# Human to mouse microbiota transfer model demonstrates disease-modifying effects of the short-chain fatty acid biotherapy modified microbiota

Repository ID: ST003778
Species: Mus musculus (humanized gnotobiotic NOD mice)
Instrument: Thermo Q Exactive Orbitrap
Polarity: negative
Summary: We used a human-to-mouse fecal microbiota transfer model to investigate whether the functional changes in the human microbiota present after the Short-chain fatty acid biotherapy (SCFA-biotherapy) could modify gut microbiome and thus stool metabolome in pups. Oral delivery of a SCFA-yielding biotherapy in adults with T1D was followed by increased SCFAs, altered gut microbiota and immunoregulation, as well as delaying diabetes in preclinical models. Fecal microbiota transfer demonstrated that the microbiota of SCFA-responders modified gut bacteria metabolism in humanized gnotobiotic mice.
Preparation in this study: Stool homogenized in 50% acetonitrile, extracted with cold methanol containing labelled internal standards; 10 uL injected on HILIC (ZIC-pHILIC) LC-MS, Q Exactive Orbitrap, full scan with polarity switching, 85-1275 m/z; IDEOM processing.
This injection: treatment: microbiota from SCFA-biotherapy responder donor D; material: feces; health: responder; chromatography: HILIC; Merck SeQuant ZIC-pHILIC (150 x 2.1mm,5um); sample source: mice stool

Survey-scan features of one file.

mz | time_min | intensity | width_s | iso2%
180.033 | 7.78 | 3.6e6 | 12 | -
205.071 | 7.78 | 3.0e6 | 17 | -
287.056 | 7.83 | 1.4e7 | 24 | -
165.041 | 7.86 | 2.8e6 | 9 | -
431.119 | 7.89 | 1.1e7 | 16 | 5
119.050 | 7.89 | 7.1e6 | 12 | -
165.056 | 7.90 | 2.6e8 | 12 | 1
121.066 | 7.90 | 1.4e7 | 12 | -
173.045 | 7.90 | 4.9e6 | 16 | -
122.025 | 7.92 | 1.1e7 | 14 | -
232.028 | 7.95 | 3.8e6 | 14 | -
181.017 | 7.96 | 6.1e6 | 14 | -
157.062 | 7.98 | 1.7e7 | 11 | -
222.044 | 8.01 | 3.4e6 | 23 | -
301.056 | 8.01 | 2.6e6 | 14 | -
226.072 | 8.04 | 8.2e6 | 24 | -
331.118 | 8.04 | 7.2e6 | 18 | -
190.051 | 8.05 | 1.7e8 | 14 | 1
146.061 | 8.05 | 1.0e7 | 13 | -
298.069 | 8.08 | 2.8e6 | 96 | -
209.012 | 8.11 | 3.8e6 | 56 | -
216.088 | 8.16 | 8.5e6 | 41 | -
224.056 | 8.17 | 1.4e7 | 21 | -
264.088 | 8.17 | 5.5e6 | 17 | -
613.388 | 8.17 | 3.7e6 | 24 | -
156.067 | 8.19 | 9.2e6 | 42 | -
196.061 | 8.22 | 4.5e6 | 17 | -
161.045 | 8.32 | 3.4e7 | 18 | -
204.067 | 8.34 | 1.7e7 | 15 | -
165.056 | 8.36 | 3.0e7 | 14 | 1
159.030 | 8.43 | 7.9e6 | 16 | -
184.061 | 8.46 | 4.4e6 | 28 | -
254.069 | 8.49 | 6.3e6 | 18 | 5
259.082 | 8.51 | 3.7e6 | 30 | -
236.056 | 8.52 | 2.6e7 | 15 | 2
171.030 | 8.52 | 1.1e7 | 14 | -
182.046 | 8.52 | 2.7e6 | 17 | -
231.051 | 8.58 | 1.7e7 | 17 | -
188.035 | 8.61 | 1.2e7 | 15 | -
373.177 | 8.61 | 3.4e6 | 19 | 6
144.045 | 8.61 | 3.3e6 | 17 | -
111.020 | 8.63 | 3.6e6 | 13 | -
199.061 | 8.64 | 8.3e6 | 25 | -
234.044 | 8.66 | 1.4e7 | 14 | -
164.986 | 8.67 | 1.4e7 | 14 | 5
143.046 | 8.67 | 9.9e6 | 13 | -
218.103 | 8.67 | 6.2e6 | 45 | -
177.023 | 8.78 | 5.1e6 | 20 | -
201.040 | 8.78 | 2.5e6 | 53 | -
175.025 | 8.81 | 2.6e6 | 15 | -
153.019 | 8.82 | 9.7e6 | 14 | -
162.049 | 8.82 | 2.8e6 | 20 | -
87.009 | 8.82 | 2.7e6 | 22 | -
181.051 | 8.85 | 2.0e7 | 14 | -
220.101 | 8.85 | 7.5e6 | 15 | 6
168.067 | 8.85 | 4.2e6 | 15 | -
161.045 | 8.87 | 4.1e7 | 21 | -
221.067 | 8.89 | 3.2e6 | 25 | -
157.014 | 8.89 | 2.6e6 | 17 | -
113.024 | 8.89 | 2.5e6 | 18 | -
163.061 | 8.90 | 2.1e7 | 25 | -
173.082 | 8.90 | 5.8e6 | 35 | -
225.007 | 8.96 | 7.5e6 | 22 | 5
228.033 | 9.05 | 1.2e7 | 19 | 4
177.040 | 9.05 | 4.9e6 | 15 | -
124.040 | 9.05 | 3.3e6 | 132 | -
206.997 | 9.10 | 2.7e7 | 15 | 4
330.114 | 9.14 | 6.7e6 | 22 | -
597.146 | 9.26 | 3.9e6 | 63 | -
182.046 | 9.31 | 2.8e6 | 15 | -
251.078 | 9.33 | 1.4e7 | 15 | 3
199.061 | 9.33 | 2.5e6 | 26 | -
166.018 | 9.34 | 1.7e7 | 16 | 5
243.124 | 9.37 | 4.2e6 | 19 | -
110.976 | 9.39 | 3.8e6 | 14 | -
212.056 | 9.40 | 3.4e6 | 23 | -
276.074 | 9.40 | 2.6e6 | 16 | -
307.082 | 9.46 | 4.9e6 | 17 | -
159.030 | 9.49 | 3.1e6 | 17 | -
181.051 | 9.51 | 3.3e7 | 15 | 1
196.028 | 9.51 | 4.6e6 | 15 | 7
172.061 | 9.54 | 8.9e6 | 42 | -
117.056 | 9.54 | 4.6e6 | 34 | -
185.045 | 9.58 | 7.0e6 | 21 | -
329.103 | 9.60 | 4.1e6 | 14 | -
254.067 | 9.69 | 1.3e7 | 20 | 1
216.051 | 9.73 | 3.4e6 | 17 | -
269.126 | 9.75 | 9.0e6 | 51 | -
154.051 | 9.75 | 7.3e6 | 17 | -
111.020 | 9.86 | 9.0e6 | 15 | -
243.062 | 9.87 | 3.2e6 | 16 | -
164.072 | 9.90 | 2.0e7 | 15 | -
194.997 | 9.90 | 6.3e6 | 16 | -
272.077 | 9.95 | 2.7e6 | 65 | -
253.119 | 9.98 | 5.6e6 | 16 | -
89.024 | 9.99 | 4.7e6 | 25 | -
206.997 | 10.05 | 9.0e7 | 14 | 4
332.077 | 10.13 | 2.9e6 | 17 | -
135.031 | 10.19 | 6.2e6 | 14 | -
211.028 | 10.25 | 3.1e7 | 18 | 4
226.083 | 10.26 | 5.7e6 | 15 | -
259.082 | 10.28 | 2.8e6 | 35 | -
172.007 | 10.34 | 4.5e6 | 14 | -
225.007 | 10.43 | 3.8e7 | 33 | 4
194.046 | 10.43 | 3.9e6 | 16 | -
128.035 | 10.45 | 6.0e6 | 28 | -
133.051 | 10.45 | 3.4e6 | 26 | -
383.069 | 10.51 | 2.7e6 | 20 | -
313.152 | 10.52 | 8.7e6 | 14 | 2
130.087 | 10.54 | 2.2e7 | 15 | -
323.098 | 10.54 | 1.1e7 | 18 | -
152.002 | 10.54 | 1.1e7 | 15 | 4
364.151 | 10.54 | 3.7e6 | 13 | -
287.077 | 10.54 | 3.0e6 | 25 | -
202.072 | 10.55 | 2.3e7 | 34 | 1
137.104 | 10.55 | 5.3e6 | 16 | -
161.045 | 10.55 | 5.1e6 | 35 | -
139.051 | 10.61 | 1.2e7 | 25 | -
243.124 | 10.63 | 2.8e6 | 13 | -
277.093 | 10.66 | 3.0e6 | 69 | -
341.147 | 10.67 | 3.9e6 | 44 | -
206.025 | 10.75 | 4.5e6 | 14 | -
139.040 | 10.75 | 4.3e6 | 18 | -
227.023 | 10.76 | 4.2e7 | 23 | -
162.056 | 10.76 | 2.4e7 | 15 | -
206.046 | 10.78 | 5.4e8 | 15 | -
187.097 | 10.78 | 5.5e6 | 30 | -
370.114 | 10.78 | 3.9e6 | 14 | -
160.040 | 10.78 | 3.2e6 | 15 | -
228.027 | 10.79 | 1.7e7 | 16 | -
269.042 | 10.79 | 3.6e6 | 16 | -
413.099 | 10.81 | 8.3e6 | 12 | -
269.066 | 10.81 | 6.5e6 | 18 | -
242.022 | 10.81 | 3.3e6 | 15 | -
206.030 | 10.81 | 2.8e6 | 20 | -
191.002 | 10.82 | 9.3e6 | 15 | -
206.082 | 10.82 | 4.0e6 | 6 | -
306.073 | 10.82 | 2.8e6 | 17 | -
163.061 | 10.84 | 2.5e7 | 29 | -
152.031 | 10.84 | 1.2e7 | 15 | -
135.031 | 10.84 | 9.6e6 | 15 | -
267.073 | 10.87 | 4.8e7 | 15 | 2
305.070 | 10.87 | 2.1e7 | 17 | -
266.089 | 10.87 | 7.8e6 | 16 | -
245.049 | 10.87 | 4.4e6 | 16 | -
183.030 | 10.92 | 3.3e6 | 18 | -
305.125 | 10.93 | 3.3e6 | 16 | -
226.036 | 10.95 | 1.3e7 | 17 | -
299.136 | 10.95 | 3.4e6 | 16 | -
217.108 | 10.95 | 3.2e6 | 12 | -
286.093 | 10.98 | 9.3e6 | 29 | -
231.051 | 11.01 | 3.8e6 | 19 | -
241.108 | 11.02 | 7.4e6 | 15 | -
159.077 | 11.08 | 7.3e6 | 16 | -
214.072 | 11.08 | 2.7e6 | 31 | -
206.082 | 11.11 | 3.1e6 | 16 | -
229.072 | 11.14 | 5.8e6 | 21 | -
119.035 | 11.14 | 5.3e6 | 25 | -
222.063 | 11.20 | 2.4e7 | 16 | 1
177.040 | 11.20 | 8.8e6 | 17 | -
247.119 | 11.20 | 5.5e6 | 17 | -
197.045 | 11.24 | 4.1e6 | 16 | -
202.018 | 11.24 | 2.7e6 | 17 | -
244.047 | 11.24 | 2.7e6 | 16 | -
158.046 | 11.27 | 1.9e7 | 24 | -
289.093 | 11.33 | 2.7e6 | 21 | -
179.056 | 11.34 | 1.1e7 | 24 | -
148.044 | 11.34 | 4.1e6 | 15 | -
155.046 | 11.42 | 4.7e6 | 16 | -
217.072 | 11.49 | 6.4e6 | 21 | -
221.067 | 11.49 | 5.1e6 | 26 | -
124.991 | 11.57 | 1.4e7 | 14 | 5
193.072 | 11.60 | 6.2e6 | 27 | -
343.162 | 11.60 | 2.9e6 | 16 | -
216.113 | 11.60 | 2.5e6 | 17 | -
203.083 | 11.62 | 3.3e6 | 17 | -
266.089 | 11.69 | 6.4e6 | 19 | -
222.098 | 11.71 | 2.7e6 | 18 | -
153.039 | 11.74 | 3.0e6 | 16 | -
182.046 | 11.77 | 6.6e6 | 19 | -
307.086 | 11.78 | 3.6e6 | 18 | 6
163.061 | 11.80 | 4.4e6 | 24 | -
151.026 | 11.80 | 4.0e6 | 15 | -
242.078 | 11.86 | 2.9e6 | 15 | -
290.088 | 11.95 | 6.4e7 | 35 | 3
252.074 | 12.03 | 3.7e6 | 15 | -
283.039 | 12.03 | 3.6e6 | 16 | -
301.104 | 12.13 | 1.3e7 | 23 | 3
255.135 | 12.13 | 2.8e6 | 17 | -
149.045 | 12.18 | 6.0e7 | 20 | 1
197.012 | 12.21 | 2.0e7 | 14 | -
387.060 | 12.21 | 1.8e7 | 54 | 5
209.066 | 12.29 | 3.0e6 | 42 | 5
105.019 | 12.30 | 8.5e6 | 15 | -
294.084 | 12.30 | 4.7e6 | 23 | -
116.072 | 12.35 | 6.7e6 | 17 | -
254.067 | 12.41 | 1.3e7 | 34 | -
263.056 | 12.41 | 3.3e6 | 16 | -
165.040 | 12.42 | 4.3e6 | 16 | -
323.099 | 12.51 | 2.9e6 | 23 | -
